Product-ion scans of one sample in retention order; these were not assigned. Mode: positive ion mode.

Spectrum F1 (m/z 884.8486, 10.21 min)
575.5015|999
561.4857|876
613.5168|500
585.4859|488
867.7428|441
563.5006|328
615.5325|298
599.5026|247
587.5012|196
589.5169|147
866.8318|131
339.2879|129
573.4864|111
627.5307|109
311.2575|95
611.5018|95
625.5164|92
849.7293|90
549.4842|73
289.2520|66
275.2361|65
629.5474|59
601.5125|57
559.4707|57
881.9380|52
257.2259|51
547.4708|50
271.2416|49
325.2741|47
603.5289|40
577.5149|39
535.4672|37
639.5358|33
641.5515|29
287.2371|29
597.4854|27

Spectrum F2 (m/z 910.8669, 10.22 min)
893.7580|999
892.8480|738
611.5022|651
589.5161|640
601.5193|613
587.5022|573
613.5178|548
639.5330|482
625.5176|309
575.5040|274
573.4894|206
577.5174|160
603.5295|151
339.2881|143
563.5011|123
561.4894|119
637.5163|118
547.4750|117
875.7504|115
599.5021|115
610.5906|106
651.5358|101
615.5352|89
627.5379|81
641.5465|80
585.4863|74
311.2590|66
262.2529|66
537.4849|65
535.4704|65
623.5023|57
325.2744|53
287.2381|48
337.2735|48
653.5466|41
289.2534|40

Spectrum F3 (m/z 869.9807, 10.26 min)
601.5148|999
547.4655|819
603.5370|455
571.4749|418
851.7513|414
573.4889|325
597.4897|274
88.1119|250
233.1905|240
575.5087|201
853.7582|194
853.7219|184
615.5253|182
549.4982|158
549.4729|155
524.4941|144
627.5299|140
603.5021|138
89.1168|127
577.5431|126
311.2542|123
587.4828|119
587.5157|110
546.4386|82
582.5512|68
599.5253|66
866.8942|62
835.7212|61
289.2564|60
313.2836|56
601.5524|52
599.5117|51
587.5328|51
313.2627|50
523.4781|48
522.4719|48

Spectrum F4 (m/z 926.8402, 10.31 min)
909.7796|999
627.5274|814
603.5270|580
629.5419|460
626.5195|359
602.5197|351
605.5398|310
604.5364|288
655.5516|284
601.5128|282
628.5364|244
575.4990|206
577.5073|172
576.5060|168
654.5475|144
625.5182|127
891.7704|108
339.2875|76
653.5499|76
574.4866|72
340.2951|66
600.5021|55
599.5045|53
631.5566|47
579.5255|41
549.4798|41
578.5226|40
289.2532|39
548.4705|39
550.4874|36
652.5306|34
551.4908|33

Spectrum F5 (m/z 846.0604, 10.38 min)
577.5190|999
547.4715|621
575.4999|533
563.5066|374
573.4879|311
603.5381|233
549.4922|217
576.5009|196
523.4583|108
591.5282|102
546.4626|92
829.7104|65
523.4814|63
578.5146|61
601.5342|55
548.4920|54
574.4835|48
827.7385|45
605.5714|39
572.4521|32
545.4530|27
601.5076|27
522.4501|27
551.4892|26
521.4686|23
121.0995|22
265.2522|22
548.4662|21
603.5154|21
576.5284|20

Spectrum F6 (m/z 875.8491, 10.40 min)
576.5035|999
604.5341|768
575.4997|746
603.5308|564
578.5172|397
858.7599|390
602.5202|348
577.5148|314
601.5169|223
550.4897|186
339.2886|118
549.4864|116
630.5526|102
340.2927|77
872.9926|71
265.2519|65
840.7511|54
237.2207|49
266.2556|34
629.5491|33
548.4744|24
574.6684|23
313.2737|22
263.2362|20

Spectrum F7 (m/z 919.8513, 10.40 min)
919.8476|999
614.8950|662
613.8912|314
615.8976|210
88.1130|187
89.1158|18
612.8823|18
606.5511|16

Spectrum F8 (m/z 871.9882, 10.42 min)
603.5286|999
573.4851|580
549.4813|517
575.5045|256
601.5201|220
589.5233|146
627.5537|144
573.5140|130
549.5213|120
599.5028|116
602.5229|106
548.4792|79
855.7335|70
855.7672|70
289.2467|65
577.5215|63
311.2616|59
601.5516|53
600.5094|53
573.4398|46
551.4987|45
549.4389|45
854.7208|42
853.7802|42
603.5659|35
265.2741|35
591.5439|35
575.5333|35
565.5229|34
550.4865|34
271.2444|32
217.1930|28
135.1174|28
339.2933|27
313.2731|25
598.5165|23

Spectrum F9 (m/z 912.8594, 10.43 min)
603.5350|999
589.5194|982
613.5195|752
895.7748|417
627.5366|269
339.2899|180
894.8643|121
641.5511|116
591.5347|113
615.5339|102
575.5040|95
877.7645|78
275.2370|71
289.2528|69
601.5184|66
639.5322|66
271.2422|51
257.2261|49
325.2742|49
625.5206|47
909.8842|47
577.5179|47
563.5051|46
587.5040|44
549.4865|42
561.4869|34
265.2539|30
191.1794|29
643.5679|27
205.1950|27
653.5533|25
599.5027|22
612.6130|20

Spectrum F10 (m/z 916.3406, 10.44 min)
916.3400|999
611.8785|470
612.8849|435
613.8884|188
610.8688|43
614.8961|17
59.0624|10

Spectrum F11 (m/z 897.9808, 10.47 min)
575.5015|999
629.5491|471
599.5052|289
627.5353|229
601.5219|187
881.7606|169
880.7440|150
549.4737|141
574.4949|139
603.5383|121
625.5107|119
551.5169|106
895.9440|101
712.6233|90
552.4736|88
289.2507|86
577.5170|81
881.7203|78
628.5095|71
237.2149|69
271.2482|67
626.5405|66
598.5959|64
339.2841|61
597.4837|60
881.8009|56
577.5452|54
576.5163|54
547.4637|53
628.5369|52
573.4986|49
88.1133|49
894.9345|45
880.8430|45
313.2707|43
250.2579|42

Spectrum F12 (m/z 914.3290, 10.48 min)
615.5310|999
914.3271|557
603.5350|454
589.5138|318
632.6318|246
897.7845|229
590.5201|220
629.5483|204
591.5286|169
614.5227|161
617.5526|151
610.8688|142
604.5349|140
578.5263|129
609.8696|121
601.5162|118
611.8815|107
896.8851|96
627.5349|92
896.7784|88
650.6460|82
643.5650|75
612.8878|63
605.5361|62
613.5167|59
339.2921|56
575.5009|52
577.5136|50
628.5360|49
579.5250|48
879.7747|44
592.5329|42
563.5046|41
641.5404|36
640.5402|35
626.5214|33

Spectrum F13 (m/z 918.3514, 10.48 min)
918.3550|999
613.8907|794
614.8900|73
612.8853|72

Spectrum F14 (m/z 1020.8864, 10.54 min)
1003.7038|999
1003.7363|648
1003.7555|473
960.7273|370
88.1112|236
705.4777|159
551.5012|140
136.0630|93
578.5228|72
960.7842|62
703.5633|53

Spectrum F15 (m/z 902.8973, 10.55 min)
603.5314|999
885.7898|287
604.5688|136
605.3307|89
605.5145|80
265.2519|79
575.5023|75
339.2894|72
631.5660|68
604.9523|61
605.1415|53
899.9334|49
601.6132|45
605.7212|41
867.7781|28
247.2414|25

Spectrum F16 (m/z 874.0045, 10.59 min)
604.5318|999
603.5309|768
575.4991|636
591.5367|256
577.5186|208
574.5053|208
574.4768|190
601.5344|142
591.5614|140
576.5069|139
551.5076|136
550.4845|135
856.7641|127
551.4801|102
550.4693|68
238.2345|45
602.5162|35
591.5225|35

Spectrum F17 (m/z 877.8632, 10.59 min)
578.5210|999
577.5177|740
604.5374|662
603.5338|454
860.7787|156
606.5516|146
576.5075|116
605.5516|65
575.5028|65
265.2528|46
552.5071|40
875.0016|40
550.4916|39
266.2568|24
549.4875|24
339.2890|23
551.5018|23
632.5677|21

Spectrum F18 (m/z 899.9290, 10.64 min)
577.5186|999
601.5200|722
576.5034|431
603.5303|362
627.5269|303
883.7784|270
600.5013|207
575.4955|143
882.7695|129
578.5171|123
628.5317|120
339.2921|102
575.5226|101
599.4822|89
630.5471|87
882.7250|83
617.5568|78
599.5048|77
631.5576|75
629.5483|74
604.5621|73
550.4968|60
864.7708|60
600.5945|59
313.2740|58
629.5274|57
573.4871|54
865.7906|53
289.2521|52
864.7245|46
574.4904|45
592.5245|44
626.5158|39
602.5209|39
340.2883|37
551.4999|37

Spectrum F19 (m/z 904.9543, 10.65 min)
605.5385|999
604.5357|957
603.5323|521
887.7960|256
578.5211|246
579.5244|237
631.5563|217
630.5530|169
577.5148|124
607.5534|88
606.5526|86
633.5712|57
602.5209|49
576.5061|46
629.5491|46
901.9307|46
632.5690|45
265.2520|40
869.7845|38
340.2928|35
266.2560|33
339.2890|32

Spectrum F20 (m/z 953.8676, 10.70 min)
630.5525|999
629.5496|631
936.8080|473
655.5645|466
603.5327|466
604.5359|319
654.5542|254
606.5519|238
652.5365|220
937.8206|198
605.5462|146
653.5457|129
341.3036|110
628.5363|97
651.5328|93
271.2408|78
289.2519|66
627.5334|62
602.5201|62
918.7978|61
342.3084|57
339.2898|57
680.5709|57
632.5670|55
601.5166|45
631.5635|43
205.1939|43
950.7867|43
919.8090|42
608.5706|41
656.5661|34
272.2448|32
317.2822|31
313.2624|30
290.2546|30
578.5174|25

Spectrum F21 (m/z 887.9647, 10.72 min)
605.5508|999
604.5425|448
603.5319|259
565.5214|255
577.5128|246
589.5273|237
870.8624|219
591.5394|208
579.5231|202
869.7865|157
563.5159|151
581.5302|143
580.5460|126
589.5081|122
827.7147|120
630.5507|105
289.2545|101
604.5115|95
629.5463|89
615.5479|89
601.4894|87
564.5201|85
786.6121|83
564.4953|82
603.5549|80
606.5519|73
577.5446|71
869.8349|70
563.4884|64
602.5256|58
588.4841|58
631.5797|58
580.5272|57
510.4786|54
870.7947|53
870.8239|53

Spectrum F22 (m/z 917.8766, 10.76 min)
618.5541|999
617.5504|537
604.5392|478
592.5392|301
630.5545|263
603.5353|245
900.8101|206
632.5681|161
644.5669|161
591.5335|153
590.5214|136
616.5385|135
606.5535|113
629.5525|112
589.5157|84
643.5645|73
631.5690|72
566.5189|68
620.5665|68
615.5356|64
605.5488|58
594.5522|55
565.5164|50
882.7996|44
578.5238|44
899.8951|33
646.5800|32
619.5672|30
577.5194|29
602.5259|28
593.5507|26
564.5038|22
914.8970|21
339.2911|20

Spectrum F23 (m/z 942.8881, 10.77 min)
643.5653|999
925.8220|417
617.5502|398
591.5345|396
629.5506|325
655.5673|291
603.5349|285
615.5349|203
631.5659|170
669.5810|121
657.5806|116
605.5479|103
577.5178|95
907.8118|91
641.5486|81
589.5198|80
619.5666|78
645.5811|68
563.5002|43
317.2824|40
339.2894|39
671.5959|38
939.8317|33
683.5953|26
627.5313|23
601.5181|22
299.2729|21
265.2527|21

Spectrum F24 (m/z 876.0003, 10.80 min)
576.5103|999
577.5176|639
575.5025|573
604.5347|560
603.5380|482
578.5190|111
602.5209|99
551.5134|78
579.5418|73
605.5453|73
858.8018|68
601.5225|65
552.5149|54
550.4838|41
858.7758|40
858.7403|39
265.2496|35
340.2899|35
313.2715|27
630.5524|22
593.5528|21

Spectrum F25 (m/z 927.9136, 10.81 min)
604.5385|999
603.5347|702
628.5411|551
629.5511|465
627.5304|348
910.7986|265
605.5510|255
577.5151|162
339.2891|143
911.8245|131
631.5658|91
289.2503|86
340.2875|84
630.5515|81
655.5594|72
601.5090|72
271.2452|58
272.2421|54
575.5003|52
576.5053|51
578.5010|48
578.5298|39
602.5125|39
606.5662|38

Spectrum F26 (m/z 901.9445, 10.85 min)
603.5332|999
602.5228|402
604.5339|269
578.5223|256
601.5181|221
577.5151|177
884.7785|112
619.5637|92
628.5369|58
630.5524|53
576.5003|52
575.4963|45
629.5530|41
631.5615|40
339.2864|39
627.5340|35
885.7938|32
866.7605|29
289.2534|21

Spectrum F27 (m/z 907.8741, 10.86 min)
607.5564|999
606.5493|870
608.5599|777
605.5425|609
604.5372|288
579.5232|196
634.5760|163
633.5722|162
580.5300|146
578.5212|115
890.8130|87
632.5649|83
603.5303|78
581.5383|47
577.5129|45
582.5416|37
904.9382|32
636.5894|31
635.5860|28

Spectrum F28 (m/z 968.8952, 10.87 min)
951.8360|999
669.5803|946
591.5339|560
645.5806|525
605.5491|395
617.5491|354
631.5657|332
681.5782|308
655.5618|297
641.5464|289
667.5637|255
643.5651|183
603.5350|145
659.5970|144
933.8279|142
695.5978|134
683.5952|101
619.5642|85
339.2878|82
627.5356|74
577.5168|61
629.5494|60
343.2994|56
657.5803|55
613.5209|49
615.5334|47
653.5540|45
697.6110|45
671.5966|42
329.2856|41
589.5195|40
563.5023|37
325.2884|37
327.2888|35

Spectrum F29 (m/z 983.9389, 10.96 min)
966.8559|999
684.5997|850
660.6000|513
632.5692|490
656.5693|445
683.5969|439
631.5660|289
606.5544|269
659.5966|262
604.5388|236
655.5658|232
710.6169|204
948.8481|179
605.5510|173
658.5842|164
682.5853|164
603.5356|155
578.5225|147
628.5390|129
577.5203|107
630.5549|103
657.5807|83
980.7339|80
681.5788|75
709.6154|75
686.6169|75
627.5335|71
339.2891|70
629.5499|62
712.6319|54
317.2836|53
602.5204|39
289.2532|39
714.6479|37
340.2935|35
685.6137|33

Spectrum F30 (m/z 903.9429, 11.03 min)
604.5365|999
603.5341|523
886.7863|62
578.5211|24
605.5490|23

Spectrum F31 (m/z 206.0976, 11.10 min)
150.0283|999
149.0257|530
119.0296|91
119.0210|82
147.0879|78
64.9273|69
171.9669|56
164.1110|55
123.0942|48
88.1163|40
104.9906|33
189.1458|30

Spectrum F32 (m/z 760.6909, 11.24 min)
369.3511|999
760.6953|623
184.0724|561
383.3683|266
301.2906|78
743.6727|43
381.3512|34
758.1490|30
287.2724|22
233.2286|20

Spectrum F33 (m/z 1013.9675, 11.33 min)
714.6458|999
688.6300|638
996.9023|511
713.6428|511
716.6611|474
630.5533|471
687.6276|341
629.5491|311
602.5216|308
604.5362|294
601.5179|224
603.5329|214
715.6589|204
686.6143|101
740.6619|88
978.8900|86
742.6792|85
662.6142|78
632.5681|59
658.5826|56
685.6095|53
660.5957|53
1010.6818|50
712.6271|48
661.6096|41
741.6713|38
631.5620|38
659.5915|37
739.6530|36
339.2898|34
657.5796|34
606.5501|27
634.5839|22

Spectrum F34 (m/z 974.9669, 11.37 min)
675.6264|999
701.6427|493
577.5178|464
591.5338|297
563.5023|287
687.6272|280
603.5337|265
689.6425|195
715.6589|181
703.6586|144
957.8820|114
673.6118|100
589.5172|89
661.6116|85
605.5491|71
647.5952|68
575.5011|61
619.5650|41
549.4854|37
971.7868|36
659.5933|36
729.6747|26
617.5483|25

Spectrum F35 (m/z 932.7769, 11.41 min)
633.5780|999
605.5452|465
631.5652|321
632.5707|258
659.5960|256
577.5188|221
603.5310|210
604.5341|125
635.5785|65
549.4859|61
661.6025|56
915.8103|55
607.5601|46
929.8572|41
647.5900|34
265.2548|25
649.5939|22
621.5722|21

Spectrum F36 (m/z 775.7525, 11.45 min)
369.3506|999
370.3551|973
758.6824|59
135.1168|26
161.1302|24
147.1171|22

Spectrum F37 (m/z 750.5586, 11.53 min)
369.3503|999
750.5547|415
733.6894|93
88.1113|29

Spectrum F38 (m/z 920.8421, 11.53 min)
621.5604|999
920.8434|901
649.5905|460
623.5737|80
367.3369|30
369.3485|30
647.5726|21

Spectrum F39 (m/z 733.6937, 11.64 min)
733.6859|999
369.3524|111
367.3374|78
184.0724|71
445.4041|44
593.5230|14
185.0765|13
301.2901|10
287.2723|10
457.4105|10
579.5125|9
621.5621|7
581.5267|7
525.4678|6
259.2407|6
607.5439|6
203.1779|6
273.2546|5
285.2586|5
365.3440|5
233.2253|5
539.4722|5

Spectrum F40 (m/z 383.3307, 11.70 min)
383.3297|999
301.1402|697
301.2933|47
313.2883|24
300.1917|20
163.1506|17
177.1619|15
147.1194|15
81.0718|14

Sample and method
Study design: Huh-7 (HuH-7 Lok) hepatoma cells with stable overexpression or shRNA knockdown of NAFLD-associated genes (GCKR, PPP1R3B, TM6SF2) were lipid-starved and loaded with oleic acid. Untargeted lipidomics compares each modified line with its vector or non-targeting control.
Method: positive mode QTOF lipidomics
Run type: pooled QC
Project: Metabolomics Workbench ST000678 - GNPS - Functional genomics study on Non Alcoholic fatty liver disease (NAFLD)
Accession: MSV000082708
